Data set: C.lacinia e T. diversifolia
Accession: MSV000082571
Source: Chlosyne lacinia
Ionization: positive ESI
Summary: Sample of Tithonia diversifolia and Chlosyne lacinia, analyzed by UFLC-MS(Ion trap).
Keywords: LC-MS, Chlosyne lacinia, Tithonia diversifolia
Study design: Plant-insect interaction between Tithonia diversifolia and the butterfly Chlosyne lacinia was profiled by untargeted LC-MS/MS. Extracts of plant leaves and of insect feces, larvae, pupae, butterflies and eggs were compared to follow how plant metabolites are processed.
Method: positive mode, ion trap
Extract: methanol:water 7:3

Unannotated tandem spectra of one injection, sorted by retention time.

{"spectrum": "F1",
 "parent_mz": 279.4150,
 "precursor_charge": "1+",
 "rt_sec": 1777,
 "mass": [147.148,149.116,190.939,191.128,201.178,204.899,205.177,219.154,223.059,233.085,243.242,261.183],
 "intensity": [3,95,7,6,11,10,18,100,11,4,5,5]}

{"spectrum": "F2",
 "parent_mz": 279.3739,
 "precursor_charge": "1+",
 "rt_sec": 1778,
 "mass": [149.138,201.104,205.129,219.108,222.867,233.086,261.320],
 "intensity": [53,26,24,100,5,2,4]}

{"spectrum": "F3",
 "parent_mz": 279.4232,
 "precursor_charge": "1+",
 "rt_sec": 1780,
 "mass": [111.117,141.023,149.113,201.098,201.256,205.165,219.118,223.237,233.149,238.023,261.255],
 "intensity": [3,3,54,13,2,16,100,3,3,4,10]}

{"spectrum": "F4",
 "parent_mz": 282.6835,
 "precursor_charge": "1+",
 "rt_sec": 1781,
 "mass": [96.086,133.148,142.180,153.117,155.193,167.111,184.179,190.969,195.186,197.179,212.261,219.273,261.930,264.241,266.163],
 "intensity": [38,19,25,20,33,62,8,25,69,39,45,24,35,11,100]}

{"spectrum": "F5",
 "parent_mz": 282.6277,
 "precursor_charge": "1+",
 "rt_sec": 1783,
 "mass": [125.086,141.053,142.179,167.155,181.121,182.211,183.207,220.209,223.273,224.242,239.241,240.775,246.273,248.305,265.707,266.306],
 "intensity": [54,17,100,55,59,48,69,75,43,17,21,63,35,80,32,54]}

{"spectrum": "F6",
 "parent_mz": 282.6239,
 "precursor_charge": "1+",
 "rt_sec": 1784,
 "mass": [105.085,163.210,165.209,167.182,170.180,195.148,205.146,248.273,266.274],
 "intensity": [3,81,100,23,40,69,6,18,41]}

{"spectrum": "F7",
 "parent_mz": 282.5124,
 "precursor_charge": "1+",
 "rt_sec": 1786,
 "mass": [94.992,107.126,137.179,139.148,149.102,156.097,167.211,170.156,191.086,198.179,220.117,223.178,226.274,227.273,239.148,246.180,254.024,264.305],
 "intensity": [7,37,26,34,100,30,33,88,36,32,23,13,20,28,38,25,12,20]}

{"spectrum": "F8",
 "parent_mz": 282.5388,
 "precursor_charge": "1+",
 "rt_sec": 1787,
 "mass": [107.117,137.154,167.178,184.200,191.196,209.212,248.306,265.323,266.284],
 "intensity": [5,5,9,6,9,9,4,100,5]}

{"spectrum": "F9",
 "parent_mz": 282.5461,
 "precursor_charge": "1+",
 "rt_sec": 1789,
 "mass": [165.212,170.184,177.216,193.244,212.222,226.273,248.155,264.304,265.304],
 "intensity": [6,4,6,4,3,4,6,2,100]}

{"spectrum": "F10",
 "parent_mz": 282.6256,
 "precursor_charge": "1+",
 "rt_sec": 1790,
 "mass": [114.083,126.116,139.117,153.085,156.134,165.215,167.208,195.118,198.156,205.207,213.211,226.244,240.305,264.267],
 "intensity": [3,9,15,17,77,95,100,45,37,4,34,22,49,52]}

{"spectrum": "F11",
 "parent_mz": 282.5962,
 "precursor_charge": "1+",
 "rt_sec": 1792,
 "mass": [114.105,139.162,149.189,153.179,165.194,169.148,170.219,177.173,179.180,191.226,219.211,223.242,248.225,265.328],
 "intensity": [3,5,23,4,6,2,5,7,2,5,3,6,9,100]}

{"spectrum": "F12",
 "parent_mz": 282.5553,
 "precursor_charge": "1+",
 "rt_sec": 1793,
 "mass": [165.164,166.213,170.215,182.199,195.172,196.023,205.246,212.195,219.211,238.148,240.929,247.302,258.960,264.274,265.300],
 "intensity": [4,7,7,4,3,5,7,3,4,4,2,100,3,4,95]}

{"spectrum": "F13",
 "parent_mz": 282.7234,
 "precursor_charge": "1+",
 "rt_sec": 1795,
 "mass": [114.149,183.836,191.220,193.227,198.191,224.804,247.298,265.333],
 "intensity": [3,2,6,5,6,2,100,84]}

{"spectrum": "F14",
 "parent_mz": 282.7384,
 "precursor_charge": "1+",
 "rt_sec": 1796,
 "mass": [172.961,177.211,191.246,195.154,212.243,248.287,265.316],
 "intensity": [2,20,15,8,2,12,100]}

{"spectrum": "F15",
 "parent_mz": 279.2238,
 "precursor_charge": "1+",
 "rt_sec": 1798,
 "mass": [149.051,173.148,201.099,205.139,208.242,219.147,255.153],
 "intensity": [57,2,17,29,2,100,3]}

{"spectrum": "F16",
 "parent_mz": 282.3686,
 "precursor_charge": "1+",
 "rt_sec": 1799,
 "mass": [121.153,153.148,177.179,190.961,204.242,209.177,223.254,240.303,273.773],
 "intensity": [31,13,45,21,40,65,48,17,100]}

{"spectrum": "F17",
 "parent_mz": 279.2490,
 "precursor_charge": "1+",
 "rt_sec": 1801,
 "mass": [141.148,149.124,159.117,163.148,201.147,205.130,219.124,220.117,233.210,242.078],
 "intensity": [3,39,3,3,23,12,100,3,2,6]}

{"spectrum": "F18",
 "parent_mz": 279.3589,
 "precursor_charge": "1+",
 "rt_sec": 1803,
 "mass": [149.126,193.898,201.108,205.122,219.151,242.078,261.142,262.211],
 "intensity": [48,2,21,16,100,3,3,3]}

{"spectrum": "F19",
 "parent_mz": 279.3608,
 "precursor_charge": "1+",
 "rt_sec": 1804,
 "mass": [149.079,201.165,205.116,219.095,223.201],
 "intensity": [34,20,24,100,6]}

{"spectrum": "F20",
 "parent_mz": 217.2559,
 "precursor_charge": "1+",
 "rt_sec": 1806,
 "mass": [133.961,170.117,174.992,177.042],
 "intensity": [59,100,29,4]}

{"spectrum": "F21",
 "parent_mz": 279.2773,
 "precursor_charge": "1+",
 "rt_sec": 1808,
 "mass": [149.110,151.148,172.929,201.181,204.922,205.165,219.137,223.113,232.978],
 "intensity": [66,2,2,20,4,5,100,3,4]}

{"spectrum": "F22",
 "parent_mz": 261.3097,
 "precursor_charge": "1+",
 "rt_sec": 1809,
 "mass": [133.054,145.147,159.086,161.180,173.179,180.867,199.226,202.991,206.179,215.118,219.273,225.210,233.148,242.210,243.230],
 "intensity": [30,7,25,59,35,18,69,20,45,100,75,45,49,23,59]}

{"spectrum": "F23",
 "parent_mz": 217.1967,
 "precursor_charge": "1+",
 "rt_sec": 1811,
 "mass": [134.081,152.084,170.024,174.953,175.159,193.055,198.211,199.117],
 "intensity": [7,20,74,100,29,33,84,33]}

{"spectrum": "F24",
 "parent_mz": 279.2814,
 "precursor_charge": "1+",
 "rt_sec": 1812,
 "mass": [149.126,191.098,201.105,205.136,219.155,250.180,264.273],
 "intensity": [29,3,15,14,100,3,4]}

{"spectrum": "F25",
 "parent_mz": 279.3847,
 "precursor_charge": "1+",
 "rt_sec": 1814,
 "mass": [135.054,149.126,173.086,201.139,205.122,219.137,233.242,235.180,243.273,260.273],
 "intensity": [4,63,5,13,24,100,4,2,2,3]}

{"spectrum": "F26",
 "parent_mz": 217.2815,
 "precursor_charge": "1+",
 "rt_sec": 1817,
 "mass": [81.148,141.304,189.273,198.211],
 "intensity": [30,100,50,28]}

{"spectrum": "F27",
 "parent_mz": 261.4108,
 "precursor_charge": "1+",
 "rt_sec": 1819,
 "mass": [169.179,173.148,187.242,201.180,203.054,215.172,220.055,225.241,243.150],
 "intensity": [7,4,7,13,3,63,8,5,100]}

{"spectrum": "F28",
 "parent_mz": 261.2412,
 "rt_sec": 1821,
 "mass": [119.148,173.117,179.211,197.179,201.192,203.085,215.233,225.155,242.093,243.194],
 "intensity": [5,17,7,5,76,12,58,49,14,100]}

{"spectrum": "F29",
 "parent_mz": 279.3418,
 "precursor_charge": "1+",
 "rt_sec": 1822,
 "mass": [149.102,167.117,201.100,205.182,219.144,237.148,242.898],
 "intensity": [32,3,26,15,100,3,3]}

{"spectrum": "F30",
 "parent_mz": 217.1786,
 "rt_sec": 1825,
 "mass": [174.248,174.996,175.234,176.210,189.140,215.558],
 "intensity": [100,86,15,14,43,65]}
